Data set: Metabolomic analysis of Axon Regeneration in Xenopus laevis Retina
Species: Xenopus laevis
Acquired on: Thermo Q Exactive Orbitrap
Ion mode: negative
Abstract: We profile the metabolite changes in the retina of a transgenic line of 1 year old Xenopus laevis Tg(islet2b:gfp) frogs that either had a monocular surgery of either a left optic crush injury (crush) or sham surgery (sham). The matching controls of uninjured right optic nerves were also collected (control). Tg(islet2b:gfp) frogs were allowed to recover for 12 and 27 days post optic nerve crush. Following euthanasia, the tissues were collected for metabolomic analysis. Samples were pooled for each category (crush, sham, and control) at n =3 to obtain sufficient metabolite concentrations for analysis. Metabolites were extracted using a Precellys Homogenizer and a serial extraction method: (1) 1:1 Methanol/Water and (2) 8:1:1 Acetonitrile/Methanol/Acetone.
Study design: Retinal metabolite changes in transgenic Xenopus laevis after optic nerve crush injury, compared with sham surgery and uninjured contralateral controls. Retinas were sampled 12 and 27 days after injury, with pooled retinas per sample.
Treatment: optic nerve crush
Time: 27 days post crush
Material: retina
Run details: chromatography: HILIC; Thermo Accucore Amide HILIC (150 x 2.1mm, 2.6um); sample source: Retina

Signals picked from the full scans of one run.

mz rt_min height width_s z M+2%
172.8671 3.31 6.1e3 4 - -
156.0558 3.31 5.5e3 6 - -
325.1845 3.31 3.7e3 9 - -
220.0995 3.31 1.9e3 8 - -
105.0181 3.33 1.6e4 3 - -
87.7181 3.33 2.1e3 16 - -
190.9279 3.40 3.1e4 4 - -
180.9724 3.40 2.4e4 4 - -
248.9604 3.40 1.6e4 4 - -
151.0252 3.40 1.2e4 4 - -
316.9480 3.40 9.6e3 4 - -
189.9310 3.40 9.0e3 5 - -
172.0832 3.40 8.5e3 3 - -
142.8957 3.40 6.6e3 5 - -
118.0134 3.40 6.3e3 8 - -
179.9020 3.40 5.0e3 4 - -
249.9419 3.40 4.4e3 5 - -
182.8960 3.40 4.3e3 10 - -
196.9464 3.40 3.5e3 4 - -
181.8368 3.40 2.1e3 9 - -
408.1791 3.40 2.1e3 8 - -
150.9406 3.40 1.9e3 14 - -
173.0936 3.40 1.9e3 8 - -
131.0349 3.40 1.7e3 9 - -
192.0507 3.41 2.1e3 19 - -
92.9268 3.41 1.8e3 9 - -
187.8602 3.43 1.1e4 9 - -
195.8047 3.47 2.2e3 9 - -
107.9846 3.47 1.7e3 13 - -
789.4407 3.48 2.4e3 12 - -
186.1030 3.50 3.3e4 4 - -
68.9944 3.50 1.8e4 13 - -
173.0843 3.50 1.5e4 10 - -
172.0833 3.50 1.4e4 6 - -
139.0009 3.50 9.6e3 21 - -
172.0910 3.50 7.7e3 21 - -
156.0557 3.50 4.7e3 4 - -
131.0351 3.50 1.8e3 8 - -
346.1869 3.50 1.7e3 24 - -
187.8604 3.52 3.7e4 10 - -
190.9279 3.52 3.3e4 4 - -
257.8192 3.52 3.2e4 5 - -
180.9724 3.52 2.2e4 6 - -
138.8591 3.52 1.8e4 13 - -
180.8990 3.52 1.7e4 6 - -
196.8108 3.52 1.6e4 8 - -
170.8701 3.52 1.3e4 7 - -
172.8671 3.52 1.2e4 5 - -
151.0252 3.52 9.6e3 5 - -
146.9377 3.52 7.6e3 7 - -
384.9357 3.52 5.5e3 5 - -
155.9696 3.52 5.5e3 15 - -
121.0032 3.52 2.8e3 5 - -
253.8268 3.52 2.5e3 13 - -
261.8132 3.52 2.4e3 12 - -
145.9407 3.52 2.3e3 6 - -
224.8266 3.52 2.3e3 23 - -
128.8770 3.52 2.0e3 12 - -
130.9915 3.52 1.9e3 14 - -
238.0929 3.52 1.8e3 14 - -
256.8219 3.52 1.8e3 15 - -
128.9585 3.55 1.8e4 5 - -
164.0040 3.55 4.4e3 4 - -
195.8051 3.61 4.0e3 7 - -
436.0714 3.61 2.0e3 19 - -
272.0623 3.62 1.9e3 6 - -
221.8002 3.66 3.6e4 16 - -
223.7983 3.66 2.9e4 10 - -
196.8108 3.66 2.2e4 5 - -
186.1030 3.66 2.2e4 8 - -
68.9944 3.66 1.7e4 10 - -
92.0060 3.66 1.5e4 5 - -
225.7955 3.66 1.5e4 17 - -
194.9881 3.66 1.1e4 18 - -
336.0780 3.66 8.9e3 7 - -
177.8648 3.66 4.2e3 12 - -
176.8166 3.66 3.9e3 7 - -
220.8139 3.66 3.8e3 4 - -
243.7551 3.66 3.2e3 6 - -
138.0046 3.66 3.1e3 6 - -
263.1151 3.66 3.1e3 15 - -
239.7603 3.66 2.9e3 6 - -
179.8617 3.66 2.2e3 30 - -
203.8440 3.66 2.2e3 5 - -
190.9279 3.68 3.2e4 5 - -
255.8221 3.68 3.0e4 7 - -
128.9585 3.68 2.9e4 5 - -
257.8192 3.68 2.8e4 6 - -
198.8079 3.68 2.6e4 7 1 57
93.0067 3.68 2.5e4 4 - -
107.9927 3.68 2.1e4 4 - -
144.9908 3.68 1.7e4 20 - -
105.0181 3.68 1.7e4 4 - -
186.0014 3.68 1.3e4 3 - -
189.9310 3.68 1.3e4 4 - -
180.8990 3.68 1.3e4 7 - -
172.8671 3.68 1.1e4 5 - -
259.8163 3.68 9.3e3 7 - -
305.9633 3.68 9.2e3 6 - -
161.8416 3.68 9.2e3 7 - -
209.8333 3.68 8.7e3 7 - -
307.9608 3.68 8.4e3 7 - -
118.0134 3.68 5.9e3 6 - -
206.0124 3.68 5.9e3 18 - -
164.0040 3.68 5.5e3 8 - -
195.8055 3.68 5.4e3 6 - -
191.8545 3.68 5.2e3 6 - -
227.7935 3.68 5.0e3 8 - -
309.9583 3.68 4.7e3 4 - -
241.7578 3.68 4.6e3 8 - -
185.8650 3.68 4.6e3 3 - -
112.9815 3.68 4.4e3 4 - -
105.9592 3.68 4.1e3 25 - -
218.8169 3.68 3.8e3 7 - -
157.9667 3.68 3.7e3 3 - -
130.9556 3.68 3.6e3 7 - -
222.8296 3.68 3.4e3 10 - -
169.8732 3.68 3.3e3 4 - -
214.8796 3.68 3.1e3 13 - -
98.9056 3.68 2.7e3 28 - -
525.2818 3.68 2.3e3 8 - -
121.0032 3.68 2.3e3 5 - -
87.0075 3.68 1.8e3 15 - -
210.0710 3.68 1.7e3 14 - -
146.8910 3.68 1.7e3 10 - -
211.8055 3.68 1.5e3 19 - -
179.8410 3.69 2.0e3 17 - -
387.0782 3.69 1.7e3 12 - -
167.8359 3.73 3.3e3 21 - -
169.8328 3.73 2.9e3 38 - -
87.7186 3.73 1.9e3 13 - -
789.4539 3.75 2.8e3 32 - -
87.7200 3.76 1.8e3 20 - -
257.8193 3.78 4.0e4 4 - -
180.9724 3.78 3.6e4 4 - -
128.9585 3.78 3.5e4 4 - -
138.8591 3.78 3.0e4 8 - -
158.8459 3.78 2.9e4 7 - -
170.8701 3.78 2.7e4 7 - -
248.9605 3.78 2.4e4 4 - -
180.8990 3.78 2.2e4 7 - -
196.8108 3.78 2.1e4 10 - -
231.9315 3.78 1.9e4 4 - -
135.9700 3.78 1.6e4 4 - -
259.8163 3.78 1.3e4 4 - -
161.8416 3.78 1.2e4 4 - -
146.9377 3.78 1.1e4 5 - -
102.9556 3.78 9.9e3 5 - -
179.9020 3.78 9.5e3 4 - -
524.2785 3.78 9.3e3 4 - -
191.8545 3.78 8.2e3 4 - -
182.8960 3.78 7.9e3 7 - -
178.8147 3.78 7.4e3 7 - -
129.9747 3.78 7.3e3 5 - -
126.8799 3.78 6.4e3 5 - -
112.9868 3.78 5.3e3 10 - -
151.0252 3.78 4.7e3 7 - -
612.3311 3.78 4.7e3 6 - -
249.9421 3.78 4.5e3 4 - -
114.0163 3.78 4.3e3 5 - -
245.9473 3.78 4.3e3 17 - -
146.9650 3.78 3.7e3 13 - -
207.9181 3.78 2.2e3 14 - -
288.0876 3.78 2.0e3 15 - -
339.2001 3.78 1.9e3 21 - -
309.1016 3.78 1.7e3 19 - -
300.0932 3.80 1.6e3 6 - -
189.8575 3.83 2.2e4 4 - -
298.0966 3.83 6.2e3 8 - -
293.0895 3.83 3.5e3 9 - -
119.9459 3.83 2.8e3 45 - -
265.1481 3.83 2.2e3 57 - -
400.9095 3.83 2.1e3 10 - -
260.1042 3.83 1.8e3 14 - -
594.3224 3.83 1.7e3 21 - -
87.7207 3.83 1.5e3 14 - -
566.3470 3.85 2.3e3 15 - -
87.7154 3.89 2.2e3 13 - -
789.4394 3.89 2.2e3 13 - -
91.0255 3.89 1.6e3 13 - -
196.8108 3.92 1.8e4 5 - -
249.0993 3.92 3.2e3 6 - -
197.8012 3.92 3.0e3 7 - -
180.9724 3.94 3.7e4 3 - -
170.8701 3.94 2.9e4 16 - -
138.8592 3.94 2.6e4 16 - -
248.9605 3.94 2.4e4 5 - -
180.8990 3.94 2.3e4 14 - -
189.9310 3.94 2.1e4 9 - -
186.0014 3.94 1.7e4 10 - -
316.9480 3.94 1.3e4 9 - -
146.9377 3.94 1.2e4 5 - -
305.9634 3.94 9.9e3 16 - -
129.9747 3.94 9.2e3 8 - -
155.9696 3.94 8.9e3 12 - -
307.9608 3.94 8.5e3 16 - -
298.0966 3.94 6.6e3 9 - -
328.1281 3.94 6.1e3 16 - -
300.0964 3.94 5.4e3 6 - -
196.9464 3.94 5.4e3 16 - -
136.9088 3.94 4.8e3 6 - -
382.1636 3.94 4.4e3 22 - -
238.9315 3.94 4.3e3 3 - -
127.0002 3.94 4.0e3 3 - -
182.0219 3.94 4.0e3 5 - -
249.9420 3.94 3.8e3 6 - -
135.0037 3.94 3.6e3 14 - -
160.8374 3.94 3.5e3 13 - -
104.9527 3.94 3.4e3 14 - -
230.0071 3.94 3.3e3 17 - -
157.9667 3.94 3.0e3 8 - -
179.8410 3.94 2.9e3 5 - -
107.9846 3.94 2.8e3 17 - -
267.9530 3.94 2.3e3 22 - -
150.9407 3.94 2.3e3 8 - -
243.7551 3.94 2.3e3 14 - -
265.8510 3.94 2.1e3 13 - -
518.0747 3.94 1.9e3 12 - -
612.3313 3.94 1.8e3 7 - -
135.0302 3.94 1.5e3 14 - -
384.1608 3.94 1.5e3 32 - -
157.8717 3.97 9.7e3 15 - -
336.0781 3.97 6.6e3 10 - -
345.1836 3.97 5.2e3 6 - -
368.0843 3.97 2.0e3 6 - -
245.9887 3.97 1.5e3 17 - -
107.9927 3.99 1.6e4 4 - -
194.9881 3.99 7.7e3 18 - -
146.9650 3.99 1.5e3 20 - -
221.8002 4.02 3.4e4 9 - -
212.9788 4.02 3.2e4 20 - -
223.7985 4.02 2.9e4 14 - -
123.9010 4.02 2.5e4 16 - -
225.7955 4.02 1.8e4 14 1 27
125.8980 4.02 7.1e3 17 - -
236.0959 4.02 4.9e3 22 - -
178.8147 4.02 4.8e3 15 - -
284.0810 4.02 4.5e3 14 - -
179.8411 4.02 3.7e3 4 - -
213.8025 4.02 2.4e3 14 - -
138.0046 4.02 1.7e3 14 - -
210.8235 4.02 1.6e3 10 - -
190.9279 4.04 2.8e4 10 - -
191.8545 4.04 7.0e3 15 - -
235.9260 4.04 4.5e3 20 - -
204.9437 4.04 4.2e3 12 - -
126.8799 4.04 4.2e3 9 - -
185.8650 4.04 4.2e3 15 - -
159.8779 4.04 2.7e3 6 - -
224.8267 4.04 2.4e3 14 - -
167.9310 4.04 1.5e3 16 - -
387.0781 4.04 1.5e3 14 - -
257.9191 4.06 2.5e3 9 - -
87.7205 4.06 2.4e3 8 - -
196.0471 4.06 1.9e3 9 - -
139.8960 4.06 1.6e3 6 - -
158.8459 4.09 3.4e4 21 - -
189.9310 4.09 2.2e4 7 - -
181.8992 4.09 4.7e3 8 - -
220.8140 4.09 4.0e3 10 - -
218.8169 4.09 3.9e3 16 - -
192.9283 4.09 3.6e3 20 - -
224.8033 4.09 2.6e3 20 - -
238.8582 4.09 2.6e3 8 - -
188.8608 4.09 2.5e3 9 - -
383.1574 4.11 7.1e3 25 - -
300.0969 4.11 4.9e3 12 - -
145.9408 4.11 4.4e3 12 - -
150.0412 4.11 3.6e3 10 - -
299.8663 4.11 2.8e3 13 - -
297.8693 4.11 2.3e3 6 - -
87.7142 4.11 2.2e3 15 - -
208.8367 4.11 1.9e3 37 - -
87.7169 4.11 1.7e3 19 - -
131.9893 4.11 1.5e3 15 - -
196.8108 4.15 3.5e4 15 - -
158.9902 4.15 3.0e4 7 - -
197.8032 4.15 1.2e4 16 - -
197.8123 4.15 1.2e4 19 - -
211.0647 4.15 9.0e3 22 - -
202.8020 4.15 5.8e3 13 - -
384.9357 4.15 5.1e3 14 - -
131.9904 4.15 3.2e3 19 - -
423.2075 4.15 2.8e3 23 - -
167.8359 4.15 2.5e3 7 - -
209.0613 4.15 2.3e3 32 - -
224.0771 4.15 2.0e3 23 - -
87.7165 4.15 2.0e3 15 - -
87.7212 4.16 2.0e3 10 - -
197.7780 4.16 1.8e3 31 - -
332.9222 4.18 3.2e3 28 - -
157.8716 4.18 3.1e3 4 - -
159.8592 4.18 1.9e3 10 - -
197.8025 4.20 1.2e4 17 - -
195.8056 4.20 8.9e3 16 - -
200.8050 4.22 2.0e4 16 - -
92.9268 4.22 1.2e4 5 - -
107.9927 4.22 7.6e3 4 - -
179.8412 4.22 5.7e3 17 - -
197.8012 4.22 5.6e3 15 - -
129.9934 4.22 5.5e3 14 - -
199.7994 4.22 3.6e3 7 - -
206.8398 4.22 2.9e3 14 - -
166.8341 4.22 2.5e3 19 - -
91.0115 4.22 1.5e3 7 - -
87.7110 4.23 1.6e3 6 - -
160.8377 4.25 3.6e3 4 - -
225.8971 4.27 2.2e3 16 - -
209.8334 4.29 3.5e4 4 - -
163.8386 4.29 3.0e4 4 - -
221.8521 4.29 2.5e4 4 - -
169.8732 4.29 2.5e4 4 - -
441.6815 4.29 2.1e4 9 - -
219.8550 4.29 2.0e4 4 - -
179.9021 4.29 1.8e4 4 - -
439.6844 4.29 1.8e4 9 - -
203.7986 4.29 1.6e4 16 - -
171.8702 4.29 1.4e4 4 - -
174.9554 4.29 1.3e4 4 - -
443.6785 4.29 1.1e4 10 - -
158.9777 4.29 9.7e3 4 - -
92.9268 4.29 9.6e3 5 - -
231.9315 4.29 7.7e3 4 - -
469.7127 4.29 7.7e3 9 - -
437.6876 4.29 7.7e3 10 - -
253.8268 4.29 7.6e3 5 - -
177.8441 4.29 7.2e3 16 - -
223.8492 4.29 7.0e3 4 - -
94.9238 4.29 6.7e3 13 - -
413.6502 4.29 6.6e3 15 - -
258.8190 4.29 6.6e3 4 - -
265.8510 4.29 6.5e3 6 - -
467.7156 4.29 6.4e3 9 - -
118.9297 4.29 6.2e3 6 - -
126.8800 4.29 6.0e3 4 - -
181.8992 4.29 6.0e3 4 - -
148.9489 4.29 5.8e3 10 - -
411.6531 4.29 5.7e3 6 - -
203.8439 4.29 5.7e3 14 - -
170.9435 4.29 5.6e3 22 - -
80.9731 4.29 5.2e3 6 - -
256.8221 4.29 5.2e3 5 - -
108.9008 4.29 5.1e3 4 - -
445.6756 4.29 5.0e3 8 - -
163.8461 4.29 4.6e3 14 - -
211.8305 4.29 4.4e3 10 - -
261.8134 4.29 4.3e3 14 - -
157.8622 4.29 4.1e3 25 - -
214.1346 4.29 3.9e3 5 - -
471.7097 4.29 3.9e3 8 - -
135.9119 4.29 3.6e3 7 - -
415.6472 4.29 3.6e3 16 - -
116.0028 4.29 3.4e3 17 - -
138.9199 4.29 2.9e3 13 - -
219.8450 4.29 2.8e3 29 - -
140.9118 4.29 2.6e3 34 - -
125.8718 4.29 2.5e3 8 - -
70.9448 4.29 2.3e3 9 - -
473.7067 4.29 2.1e3 17 - -
409.6562 4.29 2.0e3 15 - -
172.8704 4.29 1.9e3 21 - -
240.9286 4.29 1.6e3 8 - -
465.7187 4.30 2.7e3 18 - -
789.4334 4.30 1.6e3 22 - -
520.9104 4.30 1.5e3 14 - -
197.8142 4.36 3.0e3 8 - -
417.6444 4.36 1.9e3 13 - -
87.7141 4.36 1.7e3 13 - -
150.8857 4.36 1.5e3 10 - -
195.8056 4.37 5.0e3 6 - -
158.8458 4.41 3.6e4 6 - -
190.9279 4.41 2.6e4 4 - -
180.8990 4.41 1.9e4 6 - -
102.9556 4.41 1.8e4 5 - -
189.9310 4.41 1.7e4 8 - -
172.8671 4.41 1.7e4 9 - -
92.9268 4.41 1.3e4 5 - -
128.9585 4.41 1.3e4 4 - -
94.9238 4.41 7.1e3 7 - -
181.8991 4.41 4.8e3 9 - -
384.9356 4.41 4.8e3 6 - -
96.9588 4.41 4.6e3 4 - -
165.8357 4.41 4.1e3 13 - -
568.2685 4.41 3.7e3 12 - -
499.7233 4.41 3.6e3 6 - -
164.8387 4.41 3.5e3 8 - -
497.7264 4.41 2.9e3 9 - -
176.0420 4.41 2.7e3 5 - -
168.8747 4.41 2.6e3 6 - -
128.9981 4.41 2.4e3 14 - -
184.0739 4.41 2.2e3 13 - -
501.7203 4.41 1.7e3 16 - -
297.7438 4.41 1.7e3 25 - -
203.9467 4.41 1.5e3 6 - -
87.7159 4.43 2.2e3 12 - -
134.8649 4.50 2.3e4 7 - -
174.0450 4.50 3.1e3 14 - -
192.9283 4.50 2.7e3 15 - -
190.9279 4.51 2.2e4 8 - -
187.8604 4.51 1.7e4 14 - -
